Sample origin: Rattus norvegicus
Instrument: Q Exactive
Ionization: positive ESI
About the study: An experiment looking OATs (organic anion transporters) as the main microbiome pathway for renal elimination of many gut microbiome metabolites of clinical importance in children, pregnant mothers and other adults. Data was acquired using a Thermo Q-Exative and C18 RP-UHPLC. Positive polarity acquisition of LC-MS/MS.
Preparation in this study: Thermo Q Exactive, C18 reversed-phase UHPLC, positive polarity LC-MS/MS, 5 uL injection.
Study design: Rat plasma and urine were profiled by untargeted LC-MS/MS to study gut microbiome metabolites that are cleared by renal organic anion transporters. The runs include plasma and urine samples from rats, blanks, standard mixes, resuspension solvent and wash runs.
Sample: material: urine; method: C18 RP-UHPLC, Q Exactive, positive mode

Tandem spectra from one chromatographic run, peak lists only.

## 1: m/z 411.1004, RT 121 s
[61.0401]=249
[162.0913]=91
[226.0532]=1000
[227.0565]=132
[244.0631]=27
[351.0676]=190
[352.0713]=32

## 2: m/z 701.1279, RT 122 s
[162.0913]=99
[226.0533]=1000
[227.0563]=102
[244.0642]=23
[351.0680]=232
[352.0723]=43

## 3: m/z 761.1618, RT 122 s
[61.0401]=126
[162.0912]=47
[226.0533]=1000
[227.0562]=107
[244.0637]=29
[351.0678]=476
[352.0714]=72
[395.0323]=26

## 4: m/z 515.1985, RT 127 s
[269.1355]=185
[270.1388]=28
[283.1146]=1000
[284.1182]=132

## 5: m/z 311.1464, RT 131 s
[61.0399]=68
[63.0609]=15
[126.0215]=25
[206.1184]=24
[207.1002]=27
[229.0169]=37
[245.2485]=20
[247.0264]=613
[248.0298]=108
[269.1362]=74
[270.0432]=295
[270.0726]=43
[271.0959]=26
[292.1211]=39
[293.1353]=37
[311.1469]=1000

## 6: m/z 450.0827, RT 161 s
[85.0285]=47
[113.0234]=24
[123.0439]=21
[163.0389]=185
[203.1099]=63
[220.1369]=24
[228.0477]=754
[229.0508]=124
[256.0423]=127
[257.0804]=252
[258.0832]=38
[273.0750]=168
[274.0527]=1000
[274.0760]=41
[275.0565]=190

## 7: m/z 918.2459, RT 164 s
[324.0872]=1000
[325.0909]=133
[365.1137]=29
[500.1195]=392
[501.1241]=72

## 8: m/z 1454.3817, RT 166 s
[233.8849]=28
[256.0638]=39
[267.2069]=28
[284.0937]=34
[302.1052]=139
[324.0871]=1000
[325.0895]=141
[329.2173]=34
[500.1182]=527
[501.1198]=43
[594.0386]=37
[686.0027]=36

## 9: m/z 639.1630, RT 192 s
[55.9317]=49
[62.9174]=52
[67.9136]=51
[161.1945]=61
[209.0629]=64
[256.0638]=239
[325.1971]=122
[338.0666]=1000
[339.0715]=100
[429.5059]=70
[522.8704]=74

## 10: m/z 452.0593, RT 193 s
[61.0401]=78
[81.8780]=59
[152.9307]=55
[226.0536]=312
[234.0210]=537
[237.8666]=60
[266.0854]=136
[297.9821]=988
[298.9844]=107
[315.9932]=116
[334.0036]=514
[335.0038]=58
[339.0091]=215
[357.0200]=213
[380.0401]=71
[388.0142]=490
[391.0987]=235
[406.0254]=694
[407.0272]=77
[411.0303]=1000
[412.0328]=103
[452.0584]=254

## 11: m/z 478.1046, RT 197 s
[61.0402]=23
[437.0786]=1000
[438.0816]=213
[478.1046]=136

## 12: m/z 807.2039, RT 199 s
[415.0966]=1000
[416.0993]=167
[456.1238]=130
[457.1261]=23

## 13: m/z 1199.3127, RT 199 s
[226.0535]=62
[268.0991]=49
[393.1148]=110
[394.1164]=33
[395.1112]=25
[415.0965]=1000
[416.0984]=135
[437.0798]=33
[456.1224]=121

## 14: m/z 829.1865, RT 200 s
[437.0786]=1000
[438.0809]=156
[478.1061]=122

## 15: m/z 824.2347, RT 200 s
[177.1635]=82
[268.0985]=59
[393.1147]=22
[415.0965]=1000
[416.0974]=169
[456.1237]=131

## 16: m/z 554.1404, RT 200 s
[431.0605]=76
[449.0720]=220
[450.0750]=49
[467.0826]=1000
[468.0852]=207
[472.0880]=159
[473.0923]=40
[485.0919]=82
[490.0981]=534
[491.1002]=115
[513.1135]=249
[514.1174]=73

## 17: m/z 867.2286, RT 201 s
[62.9602]=21
[67.1005]=22
[221.0954]=23
[280.1611]=28
[344.6587]=32
[415.0970]=1000
[416.0977]=199
[440.2235]=26
[456.1227]=101
[530.9890]=31
[642.5010]=26

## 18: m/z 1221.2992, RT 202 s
[226.0529]=34
[268.0990]=30
[339.8772]=22
[382.1554]=25
[393.1155]=79
[415.0971]=130
[416.1024]=27
[437.0788]=1000
[438.0817]=112
[478.1019]=116
[542.4589]=22

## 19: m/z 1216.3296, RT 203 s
[98.9827]=29
[100.1117]=45
[105.0337]=54
[226.0535]=191
[268.1006]=172
[296.2389]=33
[353.1630]=35
[353.2048]=34
[375.9470]=33
[393.1153]=244
[415.0970]=1000
[416.1003]=135
[437.0782]=42
[456.1247]=68
[598.0546]=39
[877.7524]=35

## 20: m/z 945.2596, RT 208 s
[54.0144]=32
[68.9358]=38
[74.8946]=37
[137.0233]=41
[156.1741]=43
[162.0849]=44
[252.3062]=51
[361.2837]=46
[410.1910]=47
[435.9830]=50
[466.1124]=87
[484.1251]=1000
[485.1271]=247
[525.1504]=182
[535.0721]=49
[540.2734]=58

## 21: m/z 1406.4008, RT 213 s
[96.0347]=29
[308.0922]=180
[368.3743]=38
[370.1166]=35
[371.7232]=34
[385.9942]=37
[425.9993]=38
[466.1119]=495
[484.1250]=1000
[485.1284]=192
[525.1517]=57
[696.4358]=39
[786.8500]=39
[1083.7095]=40

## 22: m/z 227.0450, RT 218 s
[84.9597]=502
[98.9865]=187
[101.9862]=61
[102.9703]=91
[116.9972]=152
[117.9794]=36
[125.9859]=133
[128.9505]=69
[135.0075]=64
[140.0129]=69
[140.9952]=33
[144.9918]=466
[163.0026]=840
[163.9402]=133
[163.9646]=30
[181.0131]=97
[181.9507]=79
[184.9856]=64
[186.0185]=1000
[186.9560]=160
[204.0309]=104
[227.0450]=67

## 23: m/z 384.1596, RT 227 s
[105.0334]=214
[106.0319]=25
[204.1381]=107
[268.0998]=1000
[269.1030]=177
[286.1108]=24
[343.1313]=51

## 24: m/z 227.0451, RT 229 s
[84.9597]=471
[98.9864]=154
[101.9862]=59
[102.9701]=74
[116.9971]=127
[125.9863]=123
[128.9504]=52
[135.0076]=60
[140.0129]=72
[143.9965]=51
[144.9918]=501
[163.0025]=856
[163.9404]=95
[167.0125]=52
[181.0130]=88
[184.9852]=75
[186.0184]=1000
[186.9562]=128
[186.9810]=61
[187.0211]=51
[204.0294]=83
[227.0446]=101

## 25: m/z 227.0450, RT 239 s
[84.9598]=532
[90.9767]=52
[98.9866]=220
[101.9862]=72
[102.9702]=72
[116.9971]=162
[125.9860]=136
[128.9506]=55
[135.0075]=85
[140.0132]=80
[144.9919]=551
[161.9691]=50
[163.0026]=860
[163.9403]=116
[167.0131]=66
[181.0132]=106
[181.9507]=51
[184.9855]=72
[186.0185]=1000
[186.9561]=147
[204.0289]=82
[227.0458]=93

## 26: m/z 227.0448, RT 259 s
[84.9598]=417
[98.9865]=150
[102.9703]=62
[116.9970]=95
[117.9799]=93
[119.9752]=59
[125.9861]=156
[135.0077]=56
[139.9879]=67
[140.0126]=59
[140.9957]=87
[142.9912]=62
[144.9919]=372
[161.9692]=99
[163.0026]=570
[163.9647]=74
[167.0129]=70
[181.0131]=58
[184.9855]=176
[186.0185]=1000
[186.9809]=130
[227.0450]=101

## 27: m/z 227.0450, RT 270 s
[84.9597]=405
[98.9865]=167
[101.9861]=55
[102.9701]=60
[116.9972]=100
[117.9797]=54
[125.9861]=134
[139.9882]=67
[140.0129]=114
[140.9958]=66
[143.9964]=51
[144.9919]=392
[163.0026]=665
[163.9400]=53
[167.0129]=60
[184.9856]=125
[186.0185]=1000
[186.9557]=91
[186.9807]=71
[187.0214]=51
[204.0295]=78
[227.0446]=102

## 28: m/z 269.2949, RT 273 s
[74.0735]=31
[90.9765]=69
[144.9918]=50
[163.0029]=131
[172.9724]=31
[186.0181]=171
[213.2319]=37
[228.1230]=33
[228.2322]=144
[269.2948]=1000

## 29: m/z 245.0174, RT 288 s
[61.0401]=90
[84.9597]=117
[98.9866]=94
[125.9859]=51
[132.9904]=112
[133.9619]=39
[136.9857]=209
[144.9918]=403
[157.9860]=42
[160.0019]=221
[162.9646]=119
[163.0025]=635
[180.9752]=334
[181.0127]=46
[186.0185]=1000
[198.9862]=42
[199.0128]=127
[203.9913]=654
[204.9908]=39
[205.0243]=143
[227.0448]=105
[245.0179]=98

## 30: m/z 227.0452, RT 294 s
[84.9597]=321
[98.9866]=149
[114.9562]=278
[115.9643]=184
[116.9517]=138
[116.9721]=199
[117.9798]=372
[119.9751]=287
[125.9862]=151
[139.9878]=475
[140.9956]=608
[141.9831]=191
[142.9910]=363
[143.9590]=135
[144.9920]=269
[161.9695]=394
[163.0027]=410
[163.9648]=294
[184.9856]=1000
[186.0186]=951
[186.9806]=669
[227.0452]=151

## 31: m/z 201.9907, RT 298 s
[57.0704]=28
[61.0401]=1000
[76.0397]=44
[83.0215]=23
[83.0605]=137
[85.0649]=28
[86.0501]=21
[116.9753]=22
[117.9600]=26
[119.9571]=39
[120.9874]=23
[134.9858]=34
[160.9835]=49
[162.0549]=101
[178.9906]=32

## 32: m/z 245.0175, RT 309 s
[61.0401]=79
[91.9642]=33
[107.9589]=36
[114.9800]=93
[118.9748]=77
[132.9908]=161
[133.9617]=36
[136.9853]=258
[150.9653]=41
[156.9891]=36
[157.9854]=88
[160.0015]=467
[162.9068]=186
[162.9649]=88
[173.9810]=84
[180.9751]=280
[186.0188]=71
[199.0122]=166
[201.9910]=38
[203.9912]=1000
[204.9911]=93
[245.0173]=240

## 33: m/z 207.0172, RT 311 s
[53.9853]=48
[63.0338]=63
[83.0605]=91
[84.9600]=260
[114.0475]=59
[115.9642]=660
[120.0815]=72
[124.0871]=535
[125.9855]=76
[133.9741]=85
[156.9908]=1000
[165.1132]=585
[166.0501]=97
[166.0977]=581
[167.0128]=79
[207.0169]=159

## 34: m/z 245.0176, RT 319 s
[61.0401]=58
[62.0835]=27
[114.9798]=134
[132.0050]=34
[132.9909]=126
[136.9852]=266
[139.9879]=43
[150.9641]=40
[157.9862]=76
[160.0013]=436
[162.9069]=683
[162.9647]=63
[163.9063]=56
[180.9751]=286
[199.0129]=176
[201.9909]=73
[202.9923]=130
[203.9338]=43
[203.9912]=1000
[207.8355]=37
[222.0036]=34
[245.0176]=355

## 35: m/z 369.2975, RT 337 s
[87.1014]=19
[91.9268]=18
[114.9751]=16
[225.1239]=17
[263.7086]=21
[309.2816]=23
[311.2927]=202
[369.2976]=1000
